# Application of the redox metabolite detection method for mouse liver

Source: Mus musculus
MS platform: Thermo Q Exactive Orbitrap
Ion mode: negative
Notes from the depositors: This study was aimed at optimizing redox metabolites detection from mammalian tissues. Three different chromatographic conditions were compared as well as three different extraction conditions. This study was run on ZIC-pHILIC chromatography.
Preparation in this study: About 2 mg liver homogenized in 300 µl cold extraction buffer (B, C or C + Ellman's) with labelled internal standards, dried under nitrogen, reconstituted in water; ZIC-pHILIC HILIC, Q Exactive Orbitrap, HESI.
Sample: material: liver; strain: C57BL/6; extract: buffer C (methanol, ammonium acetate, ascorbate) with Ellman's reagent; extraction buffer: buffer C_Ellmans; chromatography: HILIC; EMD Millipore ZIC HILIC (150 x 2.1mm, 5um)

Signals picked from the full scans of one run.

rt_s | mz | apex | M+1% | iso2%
557 | 161.009 | 1.2e5 | - | -
557 | 259.985 | 9.4e4 | - | -
557 | 184.979 | 9.3e4 | - | -
557 | 123.902 | 6.6e4 | - | -
557 | 234.158 | 5.9e4 | - | -
557 | 408.014 | 5.7e4 | - | -
557 | 276.988 | 5.3e4 | - | -
557 | 235.122 | 5.1e4 | - | -
557 | 350.976 | 4.2e4 | - | -
557 | 665.070 | 4.2e4 | - | -
557 | 262.153 | 3.6e4 | - | -
557 | 273.086 | 3.4e4 | - | -
557 | 411.984 | 3.3e4 | - | -
557 | 543.014 | 3.1e4 | - | -
557 | 437.075 | 3.1e4 | - | -
558 | 96.977 | 1.2e5 | - | -
558 | 267.072 | 8.4e4 | - | -
558 | 109.041 | 8.1e4 | - | -
558 | 603.084 | 7.6e4 | - | -
558 | 334.071 | 6.7e4 | - | -
558 | 144.067 | 5.5e4 | - | -
558 | 418.001 | 4.3e4 | - | -
558 | 236.174 | 3.0e4 | - | -
559 | 374.054 | 3.8e4 | - | -
560 | 167.044 | 1.7e5 | - | -
560 | 174.998 | 7.5e4 | - | -
560 | 143.046 | 6.4e4 | - | -
560 | 343.076 | 6.3e4 | - | -
560 | 170.046 | 5.8e4 | - | -
560 | 73.569 | 5.2e4 | - | -
560 | 102.020 | 4.2e4 | - | -
560 | 114.936 | 3.8e4 | - | -
560 | 154.014 | 3.6e4 | - | -
560 | 625.068 | 3.4e4 | - | -
560 | 272.008 | 3.2e4 | - | -
560 | 185.118 | 3.2e4 | - | -
561 | 131.046 | 2.5e5 | - | -
561 | 535.027 | 1.9e5 | 27 | -
561 | 196.054 | 1.5e5 | - | -
561 | 121.041 | 1.1e5 | - | -
561 | 200.056 | 8.2e4 | - | -
561 | 364.089 | 7.6e4 | - | -
561 | 105.936 | 6.6e4 | - | -
561 | 113.036 | 6.3e4 | - | -
561 | 228.205 | 5.0e4 | - | -
561 | 250.145 | 4.9e4 | - | -
561 | 149.097 | 4.7e4 | - | -
561 | 99.045 | 4.5e4 | - | -
561 | 292.059 | 4.4e4 | - | -
561 | 253.057 | 4.1e4 | - | -
561 | 114.020 | 4.0e4 | - | -
561 | 123.009 | 3.8e4 | - | -
563 | 478.069 | 1.7e5 | 18 | 11
563 | 87.045 | 1.6e5 | - | -
563 | 187.109 | 5.7e4 | - | -
563 | 194.082 | 4.4e4 | - | -
563 | 145.123 | 4.1e4 | - | -
563 | 684.088 | 3.7e4 | - | -
563 | 169.124 | 3.4e4 | - | -
563 | 202.029 | 3.1e4 | - | -
564 | 682.132 | 1.2e5 | - | -
564 | 331.051 | 8.5e4 | - | -
564 | 506.097 | 6.7e4 | - | -
564 | 113.061 | 4.1e4 | - | -
564 | 562.037 | 3.8e4 | - | -
564 | 166.040 | 3.6e4 | - | -
566 | 159.066 | 3.8e4 | - | -
566 | 340.561 | 3.3e4 | - | -
566 | 141.019 | 3.3e4 | - | -
567 | 321.985 | 1.8e5 | - | -
567 | 362.994 | 1.1e5 | - | -
567 | 275.013 | 1.0e5 | 18 | -
567 | 237.125 | 9.3e4 | - | -
567 | 277.996 | 8.8e4 | - | -
567 | 529.086 | 8.4e4 | - | -
567 | 398.957 | 8.0e4 | - | -
567 | 341.109 | 6.9e4 | - | -
567 | 130.087 | 6.7e4 | - | -
567 | 297.153 | 6.4e4 | - | -
567 | 539.025 | 6.1e4 | - | -
567 | 137.036 | 4.0e4 | - | -
567 | 254.221 | 3.3e4 | - | -
567 | 111.020 | 3.1e4 | - | -
567 | 521.976 | 3.0e4 | - | -
567 | 242.221 | 3.0e4 | - | -
568 | 260.993 | 4.4e5 | 12 | 8
568 | 229.987 | 3.6e5 | - | -
568 | 276.987 | 3.1e5 | - | -
568 | 350.976 | 2.5e5 | 17 | -
568 | 519.980 | 1.6e5 | - | -
568 | 416.947 | 1.1e5 | - | -
568 | 275.979 | 7.9e4 | - | -
568 | 303.975 | 7.6e4 | - | -
568 | 261.981 | 7.4e4 | - | -
568 | 586.993 | 6.0e4 | - | -
568 | 493.124 | 3.0e4 | - | -
569 | 138.986 | 5.1e5 | - | -
569 | 324.094 | 3.4e5 | 14 | -
569 | 286.060 | 3.1e5 | - | -
569 | 340.125 | 3.0e5 | - | -
569 | 146.046 | 2.9e5 | - | -
569 | 110.991 | 2.4e5 | - | -
569 | 503.055 | 2.1e5 | - | -
569 | 333.077 | 1.8e5 | - | -
569 | 185.969 | 1.6e5 | - | -
569 | 527.044 | 1.4e5 | - | -
569 | 229.959 | 1.2e5 | - | -
569 | 295.885 | 1.2e5 | - | -
569 | 727.048 | 1.1e5 | - | -
569 | 335.017 | 1.0e5 | - | -
569 | 181.992 | 9.6e4 | - | -
569 | 166.054 | 9.6e4 | - | -
569 | 273.976 | 9.4e4 | - | -
569 | 125.024 | 7.7e4 | - | -
569 | 155.108 | 6.7e4 | - | -
569 | 500.050 | 5.3e4 | - | -
569 | 150.002 | 5.3e4 | - | -
569 | 274.000 | 5.1e4 | - | -
569 | 551.068 | 5.1e4 | - | -
569 | 93.019 | 4.7e4 | - | -
569 | 321.131 | 4.6e4 | - | -
569 | 228.996 | 4.5e4 | - | -
569 | 278.947 | 4.4e4 | - | -
569 | 339.057 | 4.1e4 | - | -
569 | 541.023 | 4.0e4 | - | -
569 | 168.013 | 4.0e4 | - | -
569 | 163.113 | 3.8e4 | - | -
569 | 86.025 | 3.6e4 | - | -
569 | 336.094 | 3.5e4 | - | -
569 | 226.018 | 3.5e4 | - | -
569 | 292.964 | 3.4e4 | - | -
569 | 288.120 | 3.4e4 | - | -
569 | 347.043 | 3.2e4 | - | -
569 | 149.046 | 3.1e4 | - | -
570 | 369.019 | 6.7e4 | - | -
570 | 319.048 | 5.0e4 | - | -
570 | 224.083 | 4.1e4 | - | -
570 | 116.035 | 3.9e4 | - | -
570 | 312.172 | 3.8e4 | - | -
570 | 116.080 | 3.3e4 | - | -
570 | 151.077 | 3.1e4 | - | -
572 | 110.985 | 3.7e5 | - | -
572 | 685.137 | 1.5e5 | 32 | -
572 | 348.025 | 8.1e4 | - | -
572 | 396.971 | 6.0e4 | - | -
572 | 707.119 | 5.8e4 | - | -
572 | 397.018 | 4.0e4 | - | -
573 | 663.153 | 1.2e5 | 28 | 11
573 | 297.883 | 6.5e4 | - | -
573 | 356.976 | 6.0e4 | - | -
573 | 274.105 | 3.5e4 | - | -
573 | 185.118 | 3.3e4 | - | -
573 | 166.041 | 3.3e4 | - | -
573 | 103.999 | 3.1e4 | - | -
575 | 102.056 | 2.9e5 | - | -
575 | 354.058 | 8.9e4 | - | -
575 | 156.943 | 5.3e4 | - | -
575 | 344.060 | 3.9e4 | - | -
575 | 221.182 | 3.7e4 | - | -
575 | 94.993 | 3.4e4 | - | -
575 | 179.989 | 3.2e4 | - | -
575 | 127.040 | 3.1e4 | - | -
576 | 166.029 | 1.2e5 | - | -
576 | 307.989 | 1.0e5 | - | -
576 | 136.040 | 6.5e4 | - | -
576 | 192.043 | 4.9e4 | - | -
578 | 277.944 | 4.1e5 | - | -
578 | 465.047 | 1.4e5 | 11 | -
578 | 280.020 | 1.1e5 | - | -
578 | 487.029 | 6.3e4 | - | -
578 | 266.940 | 4.6e4 | - | -
578 | 337.078 | 4.1e4 | - | -
578 | 302.002 | 4.0e4 | - | -
578 | 232.925 | 3.5e4 | - | -
578 | 355.050 | 3.4e4 | - | -
578 | 244.960 | 3.2e4 | - | -
578 | 116.960 | 3.2e4 | - | -
578 | 113.061 | 3.2e4 | - | -
578 | 382.101 | 3.1e4 | - | -
579 | 337.063 | 3.2e4 | - | -
579 | 78.959 | 4.4e5 | - | -
579 | 104.035 | 1.9e5 | - | -
579 | 208.020 | 8.7e4 | - | -
579 | 331.056 | 5.8e4 | - | -
579 | 166.023 | 3.3e4 | - | -
581 | 364.991 | 4.4e5 | 16 | -
581 | 121.030 | 4.0e5 | - | -
581 | 168.028 | 3.9e5 | - | -
581 | 570.999 | 3.2e5 | 22 | -
581 | 426.938 | 3.0e5 | 15 | -
581 | 373.083 | 1.9e5 | 19 | -
581 | 260.993 | 1.2e5 | - | -
581 | 174.041 | 1.1e5 | - | -
581 | 506.958 | 1.1e5 | - | -
581 | 315.081 | 9.6e4 | - | -
581 | 175.018 | 8.3e4 | - | -
581 | 188.963 | 8.0e4 | - | -
581 | 331.089 | 7.2e4 | - | -
581 | 202.004 | 6.5e4 | - | -
581 | 379.069 | 6.3e4 | - | -
